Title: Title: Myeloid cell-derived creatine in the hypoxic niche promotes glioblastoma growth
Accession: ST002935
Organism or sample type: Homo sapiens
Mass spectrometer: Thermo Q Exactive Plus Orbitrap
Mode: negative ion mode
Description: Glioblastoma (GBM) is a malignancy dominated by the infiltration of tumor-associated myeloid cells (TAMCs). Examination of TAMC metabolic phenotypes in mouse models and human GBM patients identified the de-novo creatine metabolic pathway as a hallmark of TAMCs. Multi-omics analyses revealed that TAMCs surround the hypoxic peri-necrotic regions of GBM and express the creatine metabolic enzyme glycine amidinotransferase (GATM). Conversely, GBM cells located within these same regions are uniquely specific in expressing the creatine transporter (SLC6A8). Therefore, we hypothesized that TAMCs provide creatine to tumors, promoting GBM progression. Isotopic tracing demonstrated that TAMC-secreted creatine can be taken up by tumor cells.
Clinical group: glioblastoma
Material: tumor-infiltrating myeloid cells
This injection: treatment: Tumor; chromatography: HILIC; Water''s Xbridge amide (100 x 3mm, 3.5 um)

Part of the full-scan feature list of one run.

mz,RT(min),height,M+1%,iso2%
146.0823,7.06,4.3e4,-,-
197.8080,7.06,3.9e4,-,-
174.0038,7.06,3.8e4,-,-
284.7750,7.06,3.5e4,-,-
228.8135,7.06,2.9e4,-,-
320.7175,7.06,2.7e4,-,-
390.6562,7.06,2.2e4,-,-
186.0777,7.06,1.9e4,-,-
203.0232,7.09,9.6e4,-,-
170.8334,7.09,8.9e4,-,-
168.8364,7.09,6.5e4,-,-
316.7232,7.09,6.4e4,-,-
300.7492,7.09,5.9e4,-,-
112.0234,7.09,5.7e4,-,-
171.8316,7.09,5.7e4,-,-
96.0091,7.09,2.9e4,-,-
60.0045,7.09,2.0e4,-,-
60.0194,7.13,9.6e4,-,-
209.9343,7.13,9.3e4,-,-
250.9817,7.13,8.3e4,-,-
235.9538,7.13,7.7e4,-,-
114.0197,7.13,5.7e4,-,-
171.1392,7.13,2.8e4,-,-
286.9121,7.16,1.5e5,-,-
96.9683,7.16,4.9e4,-,-
130.0591,7.16,4.2e4,-,-
154.0371,7.16,4.1e4,-,-
269.2124,7.16,3.1e4,-,-
215.0151,7.16,2.1e4,-,-
252.9787,7.19,3.4e4,-,-
151.0514,7.19,3.3e4,-,-
99.0199,7.19,3.0e4,-,-
121.9439,7.19,2.4e4,-,-
88.9358,7.19,1.9e4,-,-
94.0298,7.19,1.5e4,-,-
166.9837,7.22,2.3e4,-,-
84.0288,7.22,2.2e4,-,-
274.9614,7.22,1.9e4,-,-
127.0012,7.25,1.4e5,-,-
141.0226,7.25,7.0e4,-,-
146.9660,7.25,4.5e4,-,-
118.9885,7.25,4.2e4,-,-
197.0934,7.25,2.3e4,-,-
118.0228,7.25,2.2e4,-,-
374.9931,7.25,2.2e4,-,-
156.9979,7.29,1.3e5,-,-
171.0276,7.29,6.4e4,-,-
198.9757,7.29,5.9e4,-,-
113.0267,7.29,4.2e4,-,-
156.9379,7.29,2.8e4,-,-
89.0020,7.29,2.6e4,-,-
311.1689,7.29,2.4e4,-,-
90.0452,7.29,2.1e4,-,-
134.8652,7.32,9.9e4,-,-
119.0011,7.32,9.1e4,-,-
119.0708,7.32,7.9e4,-,-
129.0194,7.32,4.6e4,-,-
138.0197,7.32,4.1e4,-,-
113.0245,7.32,3.9e4,-,-
110.0360,7.32,3.5e4,-,-
239.0675,7.32,3.3e4,-,-
60.0295,7.32,2.1e4,-,-
202.0261,7.35,9.6e4,-,-
181.0350,7.35,2.8e4,-,-
136.0404,7.35,2.7e4,-,-
157.0438,7.35,2.2e4,-,-
75.0283,7.35,2.2e4,-,-
136.8630,7.39,4.4e4,-,-
87.0454,7.39,2.0e4,-,-
149.9946,7.42,9.2e4,-,-
144.0456,7.42,2.7e4,-,-
128.9596,7.45,1.1e5,-,-
187.0100,7.45,8.1e4,-,-
80.9751,7.45,8.0e4,-,-
118.9308,7.45,4.6e4,-,-
145.0700,7.45,2.9e4,-,-
209.0045,7.45,2.0e4,-,-
82.9721,7.48,4.9e4,-,-
224.9785,7.48,2.9e4,-,-
374.2452,7.48,2.2e4,-,-
135.9711,7.48,2.0e4,-,-
127.9965,7.48,2.0e4,-,-
91.0312,7.51,7.3e4,-,-
155.0464,7.51,2.7e4,-,-
165.0670,7.51,2.3e4,-,-
123.9019,7.55,4.5e4,-,-
157.1234,7.58,3.2e4,-,-
133.0507,7.58,3.0e4,-,-
381.0092,7.58,2.3e4,-,-
144.0127,7.58,2.1e4,-,-
141.0112,7.61,6.8e4,-,-
216.9975,7.61,3.3e4,-,-
290.9358,7.61,2.7e4,-,-
372.9389,7.61,2.5e4,-,-
274.9615,7.61,2.0e4,-,-
138.0561,7.65,3.3e4,-,-
299.0066,7.68,1.2e5,-,-
156.9842,7.68,5.6e4,-,-
143.0350,7.68,4.6e4,-,-
119.0818,7.68,4.3e4,-,-
142.9961,7.68,3.2e4,-,-
141.9237,7.68,2.5e4,-,-
435.2701,7.68,2.1e4,-,-
396.9836,7.71,5.7e4,-,-
130.0418,7.71,3.9e4,-,-
121.0415,7.71,2.9e4,-,-
127.0402,7.71,2.4e4,-,-
87.0203,7.71,2.2e4,-,-
197.0933,7.71,1.9e4,-,-
141.0114,7.74,7.1e4,-,-
283.0287,7.74,4.4e4,-,-
223.0824,7.74,2.4e4,-,-
109.0043,7.78,3.5e4,-,-
141.1937,7.78,3.4e4,-,-
227.0050,7.78,3.1e4,-,-
157.1984,7.78,2.6e4,-,-
60.0046,7.78,2.2e4,-,-
278.9295,7.78,2.1e4,-,-
89.1133,7.78,2.0e4,-,-
119.0009,7.81,9.2e4,-,-
119.0494,7.81,5.0e4,-,-
140.9728,7.81,2.7e4,-,-
123.0563,7.81,2.4e4,-,-
141.0616,7.84,3.7e4,-,-
296.9530,7.84,2.5e4,-,-
60.0296,7.84,1.7e4,-,-
156.9979,7.88,1.5e5,-,-
119.0693,7.88,9.7e4,-,-
141.0227,7.88,8.3e4,-,-
137.0357,7.88,7.5e4,-,-
119.0201,7.88,3.4e4,-,-
132.0667,7.88,1.8e4,-,-
148.0439,7.91,1.1e5,-,-
219.0075,7.91,4.0e4,-,-
99.0086,7.91,2.8e4,-,-
312.9268,7.91,2.6e4,-,-
120.0203,7.91,2.2e4,-,-
119.1719,7.94,1.1e5,-,-
91.0313,7.94,6.5e4,-,-
320.9975,7.94,4.2e4,-,-
138.0197,7.94,3.3e4,-,-
140.8398,7.94,2.3e4,-,-
118.8973,7.97,6.5e4,-,-
154.0372,7.97,2.9e4,-,-
89.0377,7.97,1.8e4,-,-
215.0149,8.01,3.2e4,-,-
125.0245,8.01,3.0e4,-,-
116.9287,8.01,2.7e4,-,-
88.0123,8.01,1.8e4,-,-
328.9011,8.01,1.7e4,-,-
119.0702,8.04,1.1e5,-,-
118.9889,8.04,4.1e4,-,-
146.0460,8.04,3.0e4,-,-
286.9121,8.04,3.0e4,-,-
294.9606,8.04,2.8e4,-,-
151.0150,8.04,2.0e4,-,-
120.0165,8.04,1.9e4,-,-
102.0560,8.07,1.1e5,-,-
171.0664,8.07,5.7e4,-,-
156.9977,8.10,1.5e5,-,-
215.0329,8.10,8.2e4,-,-
230.9235,8.10,2.6e4,-,-
270.9160,8.10,2.0e4,-,-
119.0422,8.13,4.9e4,-,-
412.9580,8.13,3.5e4,-,-
94.0298,8.13,2.3e4,-,-
159.9654,8.13,2.0e4,-,-
101.8189,8.13,1.9e4,-,-
181.0351,8.17,3.9e4,-,-
100.0039,8.17,3.0e4,-,-
123.9019,8.17,2.8e4,-,-
180.0879,8.20,1.1e5,-,-
220.9960,8.20,6.5e4,-,-
100.9608,8.20,3.5e4,-,-
130.0590,8.20,3.2e4,-,-
89.0440,8.23,9.9e4,-,-
155.0463,8.23,2.8e4,-,-
185.1184,8.23,2.3e4,-,-
165.0753,8.23,2.2e4,-,-
314.9804,8.27,1.4e5,-,-
159.9924,8.27,3.9e4,-,-
140.9716,8.27,3.4e4,-,-
130.0420,8.30,3.9e4,-,-
218.9992,8.30,2.2e4,-,-
200.9727,8.30,2.0e4,-,-
125.0246,8.33,3.2e4,-,-
165.0228,8.33,2.8e4,-,-
278.9866,8.33,2.5e4,-,-
136.8630,8.33,2.5e4,-,-
151.0150,8.33,2.1e4,-,-
119.0204,8.36,4.3e4,-,-
159.0664,8.36,3.6e4,-,-
138.0562,8.36,3.2e4,-,-
117.0388,8.36,2.6e4,-,-
86.0251,8.36,2.4e4,-,-
144.0304,8.36,1.9e4,-,-
187.0978,8.40,1.3e5,-,-
352.9456,8.40,2.9e4,-,-
114.0302,8.40,2.3e4,-,-
93.3478,8.40,1.8e4,-,-
